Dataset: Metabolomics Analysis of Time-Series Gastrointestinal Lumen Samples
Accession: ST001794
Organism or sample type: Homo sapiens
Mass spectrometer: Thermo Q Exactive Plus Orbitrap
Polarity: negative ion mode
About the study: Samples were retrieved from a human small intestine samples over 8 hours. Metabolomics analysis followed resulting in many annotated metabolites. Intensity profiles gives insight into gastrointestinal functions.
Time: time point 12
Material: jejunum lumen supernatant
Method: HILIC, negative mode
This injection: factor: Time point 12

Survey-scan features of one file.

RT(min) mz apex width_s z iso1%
1.04 164.0449 1.2e5 2 - -
1.04 368.0792 8.8e4 2 - -
1.04 351.0164 8.3e4 5 - -
1.04 366.0637 7.6e4 2 - -
1.05 61.9867 5.8e5 7 - -
1.05 295.0268 2.5e5 2 1 16
1.05 301.2160 1.7e5 2 1 25
1.05 246.9905 1.6e5 2 - -
1.05 269.0115 1.2e5 3 - -
1.05 281.2473 1.1e5 2 - -
1.05 299.0220 1.0e5 5 1 15
1.05 133.0126 8.1e4 4 - -
1.05 121.0278 7.9e4 32 - -
1.05 223.8986 7.6e4 3 - -
1.06 256.9750 4.3e5 2 - -
1.06 215.0005 3.7e5 2 - -
1.06 325.0374 1.2e5 2 - -
1.06 121.0390 1.2e5 2 - -
1.06 279.2317 9.5e4 2 - -
1.06 223.1326 8.5e4 2 - -
1.06 242.9956 5.2e5 2 - -
1.06 274.9857 3.0e5 2 - -
1.06 391.2605 1.2e5 2 - -
1.06 364.0483 1.0e5 2 - -
1.06 354.1004 7.8e4 2 - -
1.06 457.0430 7.7e4 2 - -
1.07 224.9697 4.5e5 2 - -
1.07 66.0081 1.4e5 2 - -
1.07 321.2091 1.1e5 2 - -
1.07 277.0011 9.8e4 2 - -
1.07 88.0208 8.0e4 3 - -
1.08 345.1077 4.2e5 3 1 21
1.08 65.0129 2.7e5 4 - -
1.08 229.0163 1.7e5 2 - -
1.08 381.0843 1.1e5 2 - -
1.08 245.0919 1.0e5 3 - -
1.08 328.1052 9.2e4 3 - -
1.08 227.0007 8.3e4 2 - -
1.08 215.9960 8.2e4 3 - -
1.09 206.9955 3.1e5 3 - -
1.09 401.0894 2.9e5 3 - -
1.09 126.9033 1.4e5 2 - -
1.09 438.1573 9.4e4 2 - -
1.09 135.9693 8.7e4 3 - -
1.09 228.9800 7.6e4 2 - -
1.10 293.1781 5.3e5 2 1 14
1.10 136.0387 3.4e5 3 - -
1.10 134.8929 3.0e5 9 - -
1.10 258.9906 2.6e5 3 - -
1.10 376.1132 1.9e5 3 1 20
1.10 192.0651 1.8e5 3 - -
1.10 283.1076 1.3e5 3 - -
1.10 211.0962 1.2e5 3 - -
1.10 133.0516 1.1e5 3 - -
1.10 203.0812 1.0e5 3 - -
1.10 315.1340 8.7e4 2 - -
1.10 132.0437 8.0e4 2 - -
1.11 202.0733 6.0e5 3 1 9
1.11 287.1025 5.1e5 2 1 19
1.11 349.0945 4.1e5 3 1 20
1.11 243.1127 4.1e5 2 1 12
1.11 112.9839 4.1e5 6 - -
1.11 392.1084 3.3e5 3 1 17
1.11 285.1233 3.2e5 3 1 17
1.11 101.9321 2.7e5 9 - -
1.11 204.0651 2.7e5 3 1 10
1.11 301.1181 2.4e5 3 1 18
1.11 78.2791 2.4e5 2 - -
1.11 229.0969 2.2e5 2 1 18
1.11 82.2778 2.2e5 3 - -
1.11 267.1128 2.0e5 3 1 23
1.11 160.0387 1.6e5 3 - -
1.11 425.0166 1.5e5 2 - -
1.11 78.2806 1.1e5 3 - -
1.11 242.0116 1.0e5 2 - -
1.11 169.0126 1.0e5 3 - -
1.11 82.2794 9.8e4 3 - -
1.11 369.0268 9.7e4 2 - -
1.11 136.8899 9.4e4 8 - -
1.11 137.0784 9.4e4 2 - -
1.11 331.0115 9.1e4 2 - -
1.11 239.1177 8.5e4 2 - -
1.11 135.0672 8.5e4 2 - -
1.11 373.1189 8.3e4 2 - -
1.11 289.0374 8.2e4 3 - -
1.11 177.0653 8.2e4 2 - -
1.11 257.0920 7.6e4 2 - -
1.12 279.1623 1.6e5 2 - -
1.12 627.2077 1.4e5 3 1 36
1.12 288.0867 1.2e5 2 - -
1.12 254.9958 9.3e4 3 - -
1.12 162.0543 8.4e4 2 - -
1.12 414.1289 8.1e4 2 - -
1.12 222.9360 5.1e5 2 - -
1.12 159.0547 3.5e5 3 1 10
1.12 153.0176 2.9e5 2 - -
1.12 309.1726 1.7e5 2 1 15
1.12 68.0125 1.6e5 3 - -
1.12 359.1235 9.9e4 3 1 22
1.13 138.0180 2.7e5 2 - -
1.13 289.0012 2.5e5 3 1 10
1.13 109.0390 1.8e5 3 - -
1.13 541.3184 1.1e5 2 1 26
1.13 209.0441 9.8e4 3 - -
1.14 372.1006 1.9e5 2 - -
1.14 373.1028 1.7e5 5 1 24
1.14 388.0959 1.5e5 2 - -
1.14 95.0234 1.3e5 3 - -
1.14 315.0974 8.4e4 2 - -
1.14 240.9800 4.6e5 2 1 11
1.14 357.1078 4.1e5 3 1 19
1.14 327.0973 3.9e5 2 1 20
1.14 287.8349 3.7e5 1 - -
1.14 158.8994 3.1e5 2 - -
1.14 416.0905 2.5e5 2 - -
1.14 138.9389 2.3e5 1 - -
1.14 386.0801 2.0e5 2 - -
1.14 155.9048 1.4e5 1 - -
1.14 349.0008 1.3e5 2 - -
1.14 159.8946 1.2e5 1 - -
1.14 106.0394 1.1e5 2 - -
1.14 200.8795 1.1e5 2 - -
1.14 229.8596 9.9e4 1 - -
1.14 73.9690 9.1e4 2 - -
1.14 182.8729 8.1e4 3 - -
1.14 201.8749 7.8e4 1 - -
1.15 144.0438 3.0e5 2 - -
1.16 261.0063 1.9e5 2 - -
1.16 274.9857 1.7e5 2 - -
1.16 178.0858 1.1e5 2 - -
1.16 92.0237 1.1e5 5 - -
1.16 89.0228 3.4e5 4 1 5
1.16 118.9909 1.2e5 1 - -
1.16 162.9807 1.1e5 1 - -
1.16 246.0066 1.0e5 2 - -
1.16 331.0480 1.0e5 2 - -
1.16 242.9956 8.8e4 2 - -
1.17 155.8725 2.7e5 3 - -
1.17 427.0322 2.4e5 2 1 17
1.17 65.0129 2.1e5 3 - -
1.17 155.0697 1.6e5 2 - -
1.17 343.1284 1.1e5 3 1 15
1.17 311.2215 8.1e4 3 1 25
1.17 199.0597 7.9e4 2 - -
1.18 293.1747 4.3e5 2 1 18
1.18 171.1011 1.0e5 3 - -
1.18 168.0398 1.0e5 2 - -
1.18 287.0218 8.5e4 3 - -
1.18 277.0011 3.7e5 2 - -
1.18 132.8661 3.2e5 2 - -
1.18 233.0112 3.1e5 2 1 8
1.18 135.0434 9.6e4 2 - -
1.18 439.0322 9.1e4 2 - -
1.18 245.0919 7.8e4 3 - -
1.19 339.0165 4.1e5 2 1 11
1.19 338.0691 3.7e5 2 1 16
1.19 410.1262 2.8e5 2 1 22
1.19 373.0219 1.8e5 4 1 14
1.19 345.1442 1.5e5 4 1 18
1.20 283.1076 3.3e5 2 - -
1.20 392.1159 1.6e5 2 1 25
1.20 245.0114 1.2e5 2 - -
1.20 284.1153 8.1e4 2 - -
1.20 275.0220 7.9e4 3 - -
1.20 135.0434 3.7e5 2 1 9
1.20 211.0962 2.3e5 2 1 11
1.20 113.0226 1.7e5 1 - -
1.20 325.0374 1.6e5 3 1 18
1.20 107.0234 1.3e5 2 - -
1.20 301.1181 8.1e4 2 1 24
1.20 337.0947 7.6e4 2 - -
1.21 213.0139 1.7e5 2 - -
1.21 309.0061 9.6e4 2 - -
1.22 113.0227 2.7e5 1 - -
1.22 127.0132 1.0e5 2 - -
1.22 322.9853 9.4e4 2 1 13
1.22 140.9844 9.1e4 17 - -
1.22 197.8065 8.3e4 9 - -
1.22 331.0116 8.1e4 6 - -
1.22 277.0705 2.4e5 2 1 14
1.22 441.1204 2.4e5 2 1 21
1.22 134.8929 2.0e5 7 - -
1.22 246.9906 1.5e5 1 - -
1.22 375.2404 1.2e5 2 1 21
1.22 61.9868 3.5e5 6 - -
1.22 89.0228 3.1e5 4 - -
1.22 167.0334 8.5e4 2 - -
1.22 315.2527 7.8e4 2 1 16
1.23 274.9857 1.3e5 2 - -
1.23 315.1354 1.1e5 2 1 18
1.23 267.1591 9.6e4 2 1 17
1.23 92.9263 8.0e4 8 - -
1.24 204.9798 4.3e5 2 1 6
1.24 84.0074 1.7e5 8 - -
1.24 242.9957 8.8e4 2 - -
1.24 167.0698 8.5e4 3 - -
1.24 367.0113 2.3e5 2 1 17
1.24 422.1262 1.3e5 2 1 22
1.24 353.0322 8.8e4 4 - -
1.25 285.0063 3.6e5 3 1 11
1.25 340.0811 3.0e5 2 1 20
1.25 242.0116 3.0e5 2 1 10
1.25 185.0440 3.0e5 2 1 9
1.25 376.0578 2.0e5 2 1 17
1.25 386.0866 1.8e5 2 1 21
1.25 355.0479 1.5e5 2 1 13
1.25 153.8669 1.1e5 8 - -
1.25 267.1129 8.9e4 4 1 18
1.25 171.1011 2.7e5 2 - -
1.25 176.9847 1.2e5 2 - -
1.26 366.1001 5.7e5 2 1 18
1.26 261.0063 4.8e5 2 1 9
1.26 112.9839 4.0e5 5 - -
1.26 221.0806 9.6e4 2 - -
1.26 124.9976 9.4e4 2 - -
1.26 481.2974 8.1e4 2 - -
1.27 144.9218 5.6e5 8 1 2
1.27 132.8661 3.7e5 5 - -
1.27 403.1051 2.6e5 2 1 20
1.27 381.0844 1.9e5 2 1 15
1.27 345.1077 1.5e5 3 - -
1.27 322.9853 1.2e5 3 - -
1.27 393.0636 1.1e5 3 1 21
1.27 327.0972 9.6e4 3 - -
1.27 303.0167 9.0e4 3 - -
1.28 169.8324 3.6e5 7 - -
1.28 167.8351 3.1e5 7 - -
1.28 116.9268 3.1e5 12 - -
1.28 495.0949 2.5e5 2 1 24
1.28 171.8299 1.8e5 7 - -
1.28 273.0064 1.4e5 3 1 11
1.28 427.1777 1.4e5 2 - -
1.28 262.9856 1.3e5 2 - -
1.28 329.0323 1.2e5 4 - -
1.28 136.8614 1.2e5 8 - -
1.28 100.9895 9.4e4 2 - -
1.28 299.0218 8.4e4 3 - -
1.28 339.1984 4.3e5 4 1 22
1.28 61.9868 3.6e5 4 - -
1.28 355.0116 2.1e5 1 1 16
1.28 274.9857 1.4e5 2 - -
1.28 258.0066 1.2e5 3 - -
1.28 116.9192 1.2e5 6 - -
1.28 160.9339 1.2e5 9 - -
1.29 89.0228 3.2e5 3 - -
1.29 65.0129 2.8e5 9 - -
1.29 306.9905 2.6e5 2 1 15
1.29 380.9907 1.7e5 2 1 19
1.29 218.9955 1.5e5 2 - -
1.29 415.1416 1.1e5 2 1 24
1.30 122.0230 3.8e5 2 - -
1.30 191.0447 1.9e5 2 - -
1.30 129.0540 1.1e5 3 - -
1.30 398.1259 9.4e4 2 1 22
1.31 437.0894 2.3e5 2 1 24
1.31 329.1128 1.5e5 7 1 23
1.31 287.0946 7.8e4 2 - -
1.32 276.7979 5.4e5 2 - -
1.32 555.2974 2.4e5 2 1 34
1.32 472.8432 1.6e5 2 - -
1.32 253.8081 1.5e5 2 - -
1.32 440.6430 1.3e5 2 - -
1.32 285.8581 1.0e5 2 - -
1.32 341.9206 9.4e4 2 - -
1.32 471.6162 8.5e4 2 - -
1.32 194.8909 8.1e4 2 - -
1.32 337.7384 4.6e5 2 1 13
1.32 258.9905 4.5e5 2 2 25
1.32 438.6473 3.6e5 2 - -
1.32 425.0530 2.5e5 3 1 16
1.32 313.8372 2.3e5 3 - -
1.32 227.8291 2.0e5 2 - -
1.32 252.9980 1.4e5 3 2 25
1.32 238.9310 1.2e5 2 - -
1.32 447.0038 1.1e5 2 - -
1.32 224.8345 1.0e5 2 - -
1.32 505.0097 9.6e4 2 - -
1.32 448.6480 9.3e4 2 - -
1.32 396.1106 7.8e4 2 - -
1.32 126.5104 7.6e4 1 - -
1.33 588.0020 2.3e5 2 - -
1.33 245.8030 1.4e5 3 - -
1.33 443.6416 1.2e5 2 - -
1.33 116.0237 1.2e5 25 - -
1.33 293.0652 9.6e4 2 - -
1.33 285.0060 9.4e4 2 - -
1.34 590.0259 3.4e5 1 - -
1.34 209.0441 2.5e5 5 1 13
1.34 395.1880 1.4e5 2 - -
1.34 94.0281 1.3e5 2 - -
1.34 243.1589 1.1e5 2 - -
1.34 297.0061 8.7e4 2 - -
1.34 270.2064 8.2e4 2 - -
1.35 224.0373 5.8e5 2 1 10
1.35 224.8021 4.6e5 2 - -
1.35 226.7998 3.1e5 2 - -
1.35 103.7578 2.2e5 2 - -
1.35 170.9741 1.6e5 2 - -
1.35 126.9842 1.2e5 2 - -
1.35 103.7600 1.2e5 2 - -
1.35 335.0756 1.1e5 2 - -
1.35 394.0951 8.9e4 3 1 23
1.35 204.9798 3.8e5 2 - -
1.35 185.0804 1.8e5 2 - -
1.35 274.0380 9.9e4 2 - -
1.35 68.9939 8.4e4 3 - -
1.35 181.0127 8.1e4 4 - -
1.36 115.0132 2.0e5 2 - -
1.36 235.0599 9.7e4 13 - -
1.36 199.0596 8.3e4 5 - -
1.36 423.1467 7.7e4 2 - -
1.37 206.9954 3.0e5 2 - -
1.37 171.0646 1.1e5 2 - -
1.37 101.0227 9.8e4 6 - -
1.37 166.0491 2.3e5 2 - -
1.37 226.9771 1.8e5 2 - -
1.37 299.9177 1.3e5 2 - -
1.37 61.5013 1.2e5 2 - -
1.37 435.0155 1.2e5 2 - -
1.37 225.0115 1.2e5 2 - -
1.37 331.0479 1.1e5 2 - -
1.37 197.8064 8.5e4 4 - -
1.37 233.0442 7.8e4 3 - -
1.38 221.0442 2.5e5 2 1 11
1.38 303.0167 1.3e5 2 - -
1.38 349.0914 1.1e5 2 - -
1.38 425.1988 1.1e5 1 - -
1.38 191.0447 9.9e4 5 - -
1.38 284.2219 9.2e4 1 - -
1.38 155.8639 8.7e4 9 - -
1.39 150.0543 3.4e5 2 1 11
1.39 212.0009 6.3e5 2 1 10
1.39 417.0843 6.2e5 2 1 18
1.39 127.0383 4.6e5 2 1 7
1.39 136.8899 1.0e5 10 - -
1.39 115.0384 1.0e5 3 - -
1.39 577.0639 9.2e4 2 1 34
1.40 535.3077 4.9e5 2 1 36
1.41 239.9960 5.3e5 3 1 13
1.41 132.8661 3.9e5 5 - -
1.41 134.8929 3.0e5 9 - -
1.41 103.7578 1.8e5 3 - -
1.41 183.0647 1.4e5 5 1 8
1.41 137.0226 1.3e5 4 - -
1.41 61.0005 1.2e5 3 - -
1.41 335.0756 9.9e4 3 1 18
1.41 307.0809 9.3e4 3 - -
1.41 103.7600 7.9e4 3 - -
1.41 215.1275 2.6e5 2 - -
1.41 562.1039 1.7e5 4 1 25
1.41 125.0591 1.3e5 2 - -
1.41 98.9375 1.2e5 11 - -
1.41 189.0542 1.1e5 2 - -
1.41 295.0810 1.0e5 3 - -
1.42 144.9218 6.0e5 10 - -
1.42 89.0227 3.3e5 14 - -
1.42 370.0951 3.2e5 2 1 15
1.42 101.9321 2.9e5 14 - -
1.42 167.8351 2.9e5 7 - -
1.42 457.1520 2.3e5 2 1 27
1.42 193.0491 1.4e5 4 1 8
1.42 270.9907 1.4e5 3 - -
1.42 510.9966 1.4e5 3 1 21
1.42 661.2130 7.9e4 3 1 41
1.42 395.0059 7.7e4 2 - -
1.43 154.9969 1.9e5 2 - -
1.43 249.0755 1.7e5 2 - -
1.43 245.0919 1.5e5 2 - -
1.43 551.3026 9.8e4 2 1 42
1.44 321.0272 4.0e5 2 1 13
1.44 431.1363 3.5e5 2 1 23
1.44 169.8323 3.2e5 7 - -
1.44 211.0598 2.5e5 2 1 14
1.44 84.0074 1.6e5 4 - -
1.44 447.0584 1.3e5 2 - -
1.44 343.0840 1.1e5 2 - -
1.44 152.9847 1.9e5 2 - -
1.44 205.0163 1.9e5 2 - -
1.44 171.8299 1.7e5 19 - -
1.44 357.0997 1.0e5 2 - -
1.45 535.3079 4.6e5 2 1 35
1.45 157.0490 3.3e5 2 1 7
1.45 137.0227 2.2e5 2 1 8
1.45 399.1466 1.8e5 2 1 21
1.45 349.0914 8.2e4 3 - -
1.45 413.1988 1.7e5 2 1 27
1.45 143.0333 9.3e4 2 - -
1.46 100.9593 3.3e5 2 - -
1.46 284.0223 2.8e5 2 1 11
1.46 201.1118 2.7e5 2 - -
1.46 131.0697 1.4e5 4 - -
1.46 222.0084 1.1e5 3 2 25
1.46 168.0286 9.4e4 4 - -
1.47 317.1128 3.1e5 2 1 14
1.47 260.0056 2.9e5 2 2 22
1.47 228.1592 2.6e5 2 1 18
1.47 397.2037 2.5e5 2 - -
1.47 465.3202 2.1e5 2 1 35
1.47 519.0253 2.0e5 2 1 29
1.47 564.0831 1.8e5 2 1 25
